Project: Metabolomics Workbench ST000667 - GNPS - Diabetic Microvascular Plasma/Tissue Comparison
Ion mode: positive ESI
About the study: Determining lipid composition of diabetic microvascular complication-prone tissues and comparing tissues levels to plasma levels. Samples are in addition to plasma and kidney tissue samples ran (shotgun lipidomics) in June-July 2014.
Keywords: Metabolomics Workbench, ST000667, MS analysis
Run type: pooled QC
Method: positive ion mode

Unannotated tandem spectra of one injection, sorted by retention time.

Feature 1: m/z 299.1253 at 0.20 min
productMz: [257.0310, 256.9969, 243.0483, 238.9861, 219.0387, 217.0057, 216.9371, 196.9742, 196.9414, 186.9902, 180.9695, 178.9660, 170.9122, 158.9863, 153.0036, 136.9235, 130.9308, 118.9147, 98.9711, 96.9455, 59.0590, 57.0686]
I: [5, 7, 34, 54, 6, 36, 6, 5, 11, 100, 7, 10, 4, 7, 4, 32, 90, 6, 9, 15, 10, 5]

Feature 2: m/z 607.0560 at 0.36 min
productMz: [508.7952, 508.7620, 508.5986, 447.6508, 426.7652, 410.8204, 392.6514, 338.6902, 336.6890, 312.8446, 310.8488, 294.8739, 292.8736, 284.8052, 270.8287, 268.8298, 262.7581, 260.7609, 236.9156, 136.9401, 114.8938, 112.8962]
I: [61, 31, 88, 46, 22, 31, 36, 25, 60, 56, 63, 27, 31, 21, 37, 24, 64, 45, 20, 23, 61, 100]

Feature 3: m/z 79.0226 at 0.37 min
productMz: [79.0189, 63.9964, 62.9884, 62.0177, 61.0102]
I: [71, 100, 7, 5, 13]

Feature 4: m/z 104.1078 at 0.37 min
productMz: [104.1086, 60.0838, 59.0753, 58.0682]
I: [100, 50, 4, 42]

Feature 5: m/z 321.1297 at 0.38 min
productMz: [321.1315, 246.7822, 244.7901, 238.9126, 222.9879, 220.9397, 188.8246, 186.8294, 140.9378, 138.9389, 136.9423, 114.8933, 112.8956]
I: [100, 27, 11, 5, 16, 10, 5, 7, 8, 22, 3, 34, 70]

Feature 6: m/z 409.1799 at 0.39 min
productMz: [409.1819, 310.8482, 308.8518, 236.9175, 234.9170, 212.9710, 212.8703, 210.8722, 138.9378, 136.9403, 114.8936, 112.8963]
I: [50, 100, 13, 3, 11, 5, 28, 9, 6, 19, 51, 30]

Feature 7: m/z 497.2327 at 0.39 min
productMz: [497.2362, 414.8989, 398.9231, 398.9018, 332.8940, 316.9200, 300.9453, 234.9162, 218.9433, 136.9400]
I: [84, 6, 26, 3, 18, 100, 23, 43, 55, 88]

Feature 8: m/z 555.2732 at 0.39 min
productMz: [555.2799, 494.9098, 457.1128, 457.0826, 456.8820, 456.7124, 390.8449, 382.7862, 359.0372, 358.8799, 358.7363, 316.9172, 308.8473, 300.9518, 292.8766, 284.8029, 276.8982, 260.7638, 234.9128, 210.8726, 136.9409, 112.8955]
I: [100, 1, 2, 2, 7, 8, 2, 2, 2, 2, 7, 3, 4, 3, 22, 10, 4, 7, 2, 3, 3, 18]

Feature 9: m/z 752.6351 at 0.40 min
productMz: [692.2639, 654.6589, 580.7210, 580.6967, 556.6844, 482.7598, 482.5717, 480.7505, 458.7099, 384.7854, 360.7345, 358.7409, 334.6860, 310.8460, 308.8484, 292.8770, 286.8008, 284.8043, 268.8379, 262.7567, 210.8695, 112.8940]
I: [16, 28, 23, 11, 100, 36, 14, 26, 53, 18, 46, 15, 14, 22, 25, 13, 55, 21, 10, 15, 22, 14]

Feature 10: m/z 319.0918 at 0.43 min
productMz: [319.0912, 244.7886, 236.9136, 234.9163, 220.9419, 220.9012, 218.9416, 176.8750, 160.9016, 138.9387, 136.9404, 122.9236, 112.8974, 94.9286]
I: [100, 3, 18, 3, 25, 3, 15, 2, 2, 66, 36, 2, 2, 2]

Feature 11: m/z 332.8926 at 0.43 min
productMz: [332.8922, 234.9166, 136.9403]
I: [17, 69, 100]

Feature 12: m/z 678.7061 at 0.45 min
productMz: [618.6644, 580.7292, 482.7743, 482.7540, 310.8468, 292.8810, 286.8084, 218.9459, 176.8763, 136.9433, 114.8966, 112.8901]
I: [77, 100, 23, 34, 14, 44, 53, 31, 45, 6, 28, 17]

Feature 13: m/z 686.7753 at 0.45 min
productMz: [626.7451, 588.8614, 588.7927, 490.8266, 490.8110, 457.8369, 408.7922, 392.9004, 392.8850, 343.0124, 310.8431, 294.9388, 294.8758, 138.9382, 136.9458, 114.8928, 112.9012]
I: [100, 87, 78, 35, 18, 17, 16, 24, 48, 15, 99, 82, 41, 19, 47, 9, 38]

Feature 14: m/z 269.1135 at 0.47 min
productMz: [269.1126, 252.1854, 166.9631, 137.0451, 136.0672, 124.9004, 123.0443, 117.0565, 116.9650, 112.8963, 94.9302, 59.0623]
I: [100, 13, 14, 63, 23, 30, 9, 6, 6, 63, 22, 2]

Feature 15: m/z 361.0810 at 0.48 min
productMz: [316.9535, 316.7238, 294.9266, 278.9506, 274.9105, 274.8989, 242.7931, 240.9899, 180.9735, 176.9324, 176.8732, 136.9754, 114.8938, 112.9048, 112.8934, 105.0389, 94.9305]
I: [44, 39, 19, 95, 68, 27, 17, 8, 37, 22, 14, 100, 29, 17, 40, 6, 62]

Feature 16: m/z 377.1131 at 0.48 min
productMz: [317.0805, 316.8343, 295.0129, 294.9278, 294.8733, 290.8835, 279.1282, 279.0740, 279.0304, 278.9527, 277.0876, 274.9737, 256.9663, 234.9530, 192.9044, 180.9675, 176.8814, 136.9758, 136.9411, 114.8936, 112.8961, 94.9291]
I: [15, 8, 7, 100, 11, 14, 18, 11, 11, 56, 7, 25, 38, 7, 16, 13, 9, 40, 53, 16, 21, 20]

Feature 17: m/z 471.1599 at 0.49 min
productMz: [471.1630, 372.8516, 371.1129, 370.8560, 350.8963, 291.0747, 277.0894, 277.0815, 275.0312, 236.8831, 176.8756]
I: [100, 4, 10, 1, 6, 4, 4, 3, 2, 2, 5]

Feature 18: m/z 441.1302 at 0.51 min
productMz: [441.1257, 343.0928, 254.8932, 136.9425, 112.8941]
I: [100, 15, 9, 3, 4]

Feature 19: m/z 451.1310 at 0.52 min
productMz: [451.1279, 368.8615, 352.9658, 352.8916, 330.9458, 301.1033, 254.9116, 254.8860, 232.9867, 136.9409, 112.8942]
I: [100, 5, 9, 19, 2, 2, 9, 2, 10, 11, 8]

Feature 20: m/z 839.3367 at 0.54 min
productMz: [839.3334, 453.1654, 425.1342]
I: [15, 100, 56]

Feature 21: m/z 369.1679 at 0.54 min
productMz: [270.9526, 270.9413, 141.0687, 116.9637, 112.8984, 105.0701, 91.0539]
I: [40, 5, 11, 14, 30, 100, 3]

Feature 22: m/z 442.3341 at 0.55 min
productMz: [442.3329, 425.3360, 425.3073, 327.2049, 291.2170, 233.1722, 195.0386, 175.1360, 117.0929, 59.0529, 57.0366]
I: [100, 6, 81, 6, 12, 17, 6, 27, 20, 17, 3]

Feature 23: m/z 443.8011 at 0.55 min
productMz: [426.3181, 415.2121, 399.1684, 355.1054, 233.1781, 175.1306, 117.0910, 59.0515]
I: [100, 20, 81, 56, 9, 15, 13, 12]

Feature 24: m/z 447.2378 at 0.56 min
productMz: [447.2406, 430.1941, 430.1194, 416.2151, 385.0597, 315.0908, 253.0940, 243.1088, 237.0810, 221.0348, 195.0382, 133.0658, 119.0845, 105.0659, 60.0666, 59.0631]
I: [100, 9, 3, 4, 2, 2, 2, 1, 1, 1, 11, 5, 2, 1, 7, 26]

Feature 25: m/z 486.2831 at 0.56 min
productMz: [486.2804, 469.3340, 426.1418, 387.1795, 295.1400, 133.0877, 133.0649, 124.9910, 105.0731, 100.1138, 83.0892, 55.0558]
I: [100, 4, 12, 9, 4, 3, 5, 1, 2, 39, 5, 2]

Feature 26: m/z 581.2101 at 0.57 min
productMz: [581.2043, 477.1815, 195.0359, 116.9695]
I: [23, 4, 100, 10]

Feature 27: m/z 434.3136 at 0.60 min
productMz: [434.3095, 417.2164, 416.2133, 283.1431, 282.1410, 137.0864, 136.0841, 135.0807, 121.0924, 120.0897, 119.0863, 107.0862]
I: [6, 100, 5, 10, 6, 6, 16, 23, 10, 36, 56, 5]

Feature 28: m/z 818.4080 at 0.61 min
productMz: [818.4057, 432.2369, 415.2108, 404.2050, 387.1797, 281.1378, 119.0864]
I: [18, 47, 100, 13, 23, 6, 11]

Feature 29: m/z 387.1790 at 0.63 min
productMz: [387.1760, 267.1242, 147.0669, 121.0652, 119.0504, 105.0711, 77.0409]
I: [84, 6, 3, 14, 4, 100, 3]

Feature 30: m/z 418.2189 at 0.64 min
productMz: [418.2182, 401.2636, 401.1859, 383.1725, 280.1125, 136.0827, 135.0791, 122.1018, 121.0933, 120.0890, 119.0849]
I: [100, 2, 4, 2, 3, 5, 11, 4, 24, 50, 73]

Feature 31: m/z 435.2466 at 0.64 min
productMz: [435.2484, 418.2192, 284.1443, 283.1437, 229.0043, 137.0866, 136.0842, 135.0795, 121.0932, 120.0886, 119.0868]
I: [15, 100, 5, 3, 5, 5, 11, 11, 9, 33, 31]

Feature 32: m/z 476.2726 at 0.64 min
productMz: [476.2692, 459.2690, 459.2191, 415.2013, 281.1426, 146.9860, 135.0821, 119.0882, 105.0715, 60.0639, 59.0724, 59.0637]
I: [100, 24, 36, 6, 9, 3, 22, 27, 11, 9, 6, 34]

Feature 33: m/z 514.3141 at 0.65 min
productMz: [514.3150, 472.1620, 454.1890, 454.1656, 415.2084, 397.1959, 380.1045, 320.0833, 281.1379, 278.0798, 233.0529, 185.0137, 185.0063, 142.9979, 135.0811, 124.9922, 119.0855, 100.1139, 83.0906, 55.0570]
I: [100, 3, 1, 8, 11, 1, 1, 1, 2, 1, 2, 1, 1, 1, 2, 1, 8, 17, 1, 1]

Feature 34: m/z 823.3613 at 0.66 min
productMz: [823.3621, 455.1799, 453.1671, 437.1915, 409.1606]
I: [20, 3, 10, 100, 20]

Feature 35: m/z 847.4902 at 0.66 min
productMz: [433.2411, 432.2366, 416.2147, 415.2101, 282.1422, 281.1384, 135.0810, 120.0897, 119.0866]
I: [39, 39, 96, 100, 5, 10, 5, 5, 16]

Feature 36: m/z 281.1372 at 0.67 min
productMz: [281.1365, 263.1305, 147.0659, 135.0815, 133.0656, 129.0545, 119.0859, 116.0481, 111.0463, 107.0865, 105.0705, 103.0390, 91.0561, 91.0409, 87.0465, 85.0294, 83.0511, 81.0348, 69.0352, 61.0326, 57.0364]
I: [75, 4, 15, 100, 20, 11, 8, 4, 7, 47, 5, 4, 11, 3, 3, 7, 5, 3, 20, 4, 8]

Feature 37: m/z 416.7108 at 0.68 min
productMz: [136.0851, 135.0811, 120.0899, 119.0868, 91.0560]
I: [4, 6, 59, 100, 5]

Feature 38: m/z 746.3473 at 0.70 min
productMz: [454.1679, 432.2365, 415.2111, 281.1382, 135.0819, 119.0873]
I: [3, 52, 100, 6, 3, 12]

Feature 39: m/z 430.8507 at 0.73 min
productMz: [415.2084, 414.2050, 413.1953, 395.1841, 331.3834, 281.1368, 279.1212, 263.1270, 215.0976, 199.1128, 151.0801, 135.0809, 133.0880, 133.0649, 119.0851, 111.0436, 107.0857, 105.0724, 91.0562, 83.0486]
I: [56, 10, 100, 38, 5, 19, 49, 9, 4, 7, 5, 38, 4, 51, 86, 18, 10, 7, 6, 8]

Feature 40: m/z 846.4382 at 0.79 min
productMz: [846.4379, 432.2373, 415.2106, 281.1384, 135.0813, 119.0865]
I: [10, 26, 100, 7, 3, 10]

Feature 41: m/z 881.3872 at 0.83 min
productMz: [881.3867, 467.1827, 453.1674, 437.1899]
I: [10, 100, 19, 6]

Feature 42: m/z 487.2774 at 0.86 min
productMz: [487.2798, 485.7665, 478.3194, 449.2766, 434.2822, 434.2532, 427.1370, 293.2175, 119.0856, 59.0634]
I: [100, 6, 15, 3, 1, 4, 2, 2, 1, 23]

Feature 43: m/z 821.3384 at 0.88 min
productMz: [453.1656, 437.1925, 407.1819, 407.1354]
I: [100, 73, 58, 9]

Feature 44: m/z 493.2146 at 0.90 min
productMz: [493.2203, 476.2953, 472.9727, 451.1552, 437.1678, 433.1596, 395.0974, 392.2625, 387.1905, 377.0966, 369.1844, 364.1830, 363.1670, 351.1389, 331.1251, 321.0267, 275.0588, 195.0360, 195.0296, 184.0746, 175.0164, 59.0636]
I: [100, 9, 3, 69, 3, 25, 27, 3, 18, 5, 4, 4, 6, 4, 23, 4, 4, 4, 3, 3, 7, 11]

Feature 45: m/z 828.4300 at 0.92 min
productMz: [828.4235, 432.2378, 415.2116, 414.2274, 397.2000, 372.3097, 263.1275, 247.1338, 119.0860]
I: [24, 20, 42, 89, 100, 6, 14, 3, 21]

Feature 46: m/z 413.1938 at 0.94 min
productMz: [395.1753, 357.1189, 353.0337, 311.0132, 293.0071, 279.1237, 266.8691, 250.9971, 250.9851, 232.9852, 148.8962, 148.8873, 135.0904, 133.0671, 119.0856]
I: [11, 10, 43, 54, 100, 47, 9, 21, 7, 77, 10, 4, 6, 72, 10]

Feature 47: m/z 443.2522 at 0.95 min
productMz: [443.2547, 365.1595, 338.9824, 119.0862, 59.0632]
I: [100, 3, 4, 5, 75]

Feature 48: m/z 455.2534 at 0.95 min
productMz: [455.2534, 453.7034, 59.0633]
I: [100, 2, 40]

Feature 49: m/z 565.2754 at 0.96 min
productMz: [565.2776, 509.2241, 505.1410, 479.3409, 479.3138, 449.1487, 407.1800, 393.0949, 371.0818, 371.0537, 353.0566, 337.0230, 329.0096, 310.9915, 295.0029, 260.9904, 195.0349, 59.0645]
I: [100, 9, 8, 8, 3, 9, 3, 3, 4, 52, 3, 2, 15, 2, 3, 2, 21, 10]

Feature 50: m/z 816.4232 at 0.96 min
productMz: [816.4228, 474.2840, 457.2575, 439.2640, 439.2448, 432.2473, 415.2119, 402.2798, 402.2234, 400.2104, 397.2127, 385.2200, 385.1973, 373.3181, 339.1873, 281.1294, 263.1290, 261.1125, 251.1277, 135.0814, 133.0659, 119.0863]
I: [7, 34, 10, 6, 21, 33, 100, 4, 21, 4, 4, 8, 41, 5, 3, 7, 8, 11, 58, 4, 14, 17]

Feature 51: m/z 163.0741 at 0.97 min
productMz: [163.0761, 146.1000, 105.0349, 102.9725, 77.0412, 53.0400, 51.0259]
I: [65, 4, 100, 4, 67, 3, 7]

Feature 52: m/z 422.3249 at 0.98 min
productMz: [422.3275, 405.1584, 349.0964, 293.0341, 175.0162, 85.0297]
I: [86, 99, 100, 23, 11, 4]

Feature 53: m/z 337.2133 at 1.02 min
productMz: [337.2143, 319.2513, 295.0414, 279.0960, 277.1730, 277.0285, 276.9193, 274.9781, 256.9642, 216.9494, 187.1114, 174.9218, 142.0801, 133.0628, 59.0651]
I: [100, 5, 2, 37, 2, 3, 5, 13, 11, 27, 8, 1, 5, 13, 11]

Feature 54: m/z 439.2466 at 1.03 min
productMz: [439.2500, 378.8971, 376.8587, 274.9746, 263.1235, 261.1235, 261.1086, 232.9627, 214.9568, 133.0694, 119.0855, 91.0503]
I: [95, 4, 4, 6, 7, 7, 32, 11, 24, 25, 100, 3]

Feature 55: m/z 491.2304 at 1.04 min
productMz: [491.2248, 478.3267, 434.2925, 434.2584, 405.2209, 59.0639]
I: [100, 85, 5, 36, 9, 19]

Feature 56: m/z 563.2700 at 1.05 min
productMz: [563.2710, 503.1977, 503.0173, 459.1679, 440.9678, 195.0353, 116.9693, 59.0640]
I: [100, 3, 1, 3, 1, 18, 4, 19]

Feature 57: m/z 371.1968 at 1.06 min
productMz: [371.1959, 315.1329, 268.2619, 203.1413, 195.0368, 185.1327, 175.0140, 157.1004, 59.0634]
I: [55, 10, 30, 4, 16, 10, 5, 7, 100]

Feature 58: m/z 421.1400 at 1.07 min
productMz: [421.1369, 361.0563, 275.0117, 240.9980, 214.9611, 172.9401, 153.0728]
I: [100, 4, 9, 5, 3, 6, 5]

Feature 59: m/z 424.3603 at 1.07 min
productMz: [407.3365, 407.2688, 407.2460, 407.1494, 406.1778, 389.3291, 351.0935, 295.0301, 239.1501, 230.2465, 195.1188, 177.1281, 149.0279, 133.0922, 127.1143, 89.0631, 59.0619]
I: [42, 5, 22, 60, 6, 14, 57, 18, 66, 100, 9, 6, 6, 12, 6, 13, 4]

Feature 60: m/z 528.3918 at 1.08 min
productMz: [511.3871, 511.2162, 511.1697, 415.2123, 393.1461, 387.2549, 371.2268, 327.2081, 283.1757, 273.2434, 265.1624, 229.2202, 221.1381, 195.1276, 185.1873, 177.1112, 133.0857, 89.0607, 85.1035, 71.0877]
I: [100, 12, 11, 7, 8, 21, 66, 7, 8, 8, 6, 6, 6, 4, 5, 20, 36, 18, 5, 6]

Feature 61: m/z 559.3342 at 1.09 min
productMz: [559.3335, 542.3043, 503.1506, 499.2039, 499.1598, 499.0021, 481.1319, 471.1542, 457.1935, 437.1883, 429.1855, 418.9583, 386.2742, 378.9340, 365.1615, 365.1371, 350.8954, 215.1535, 174.9373, 59.0737, 59.0681, 59.0627]
I: [100, 2, 24, 6, 1, 1, 1, 3, 2, 3, 2, 2, 4, 2, 3, 11, 4, 3, 3, 1, 1, 8]

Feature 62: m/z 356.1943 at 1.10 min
productMz: [356.1978, 339.1733, 283.1099, 253.1479, 227.0480, 189.1298, 185.1348, 145.0991, 129.0724, 128.0637, 57.0763]
I: [11, 97, 100, 7, 88, 5, 3, 5, 15, 3, 5]

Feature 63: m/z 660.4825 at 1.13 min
productMz: [660.4850, 643.4577, 619.1614, 565.0814, 503.2982, 397.1946, 274.2733, 177.1124, 133.0848, 89.0611, 73.0695]
I: [100, 16, 11, 2, 3, 1, 9, 3, 6, 1, 1]
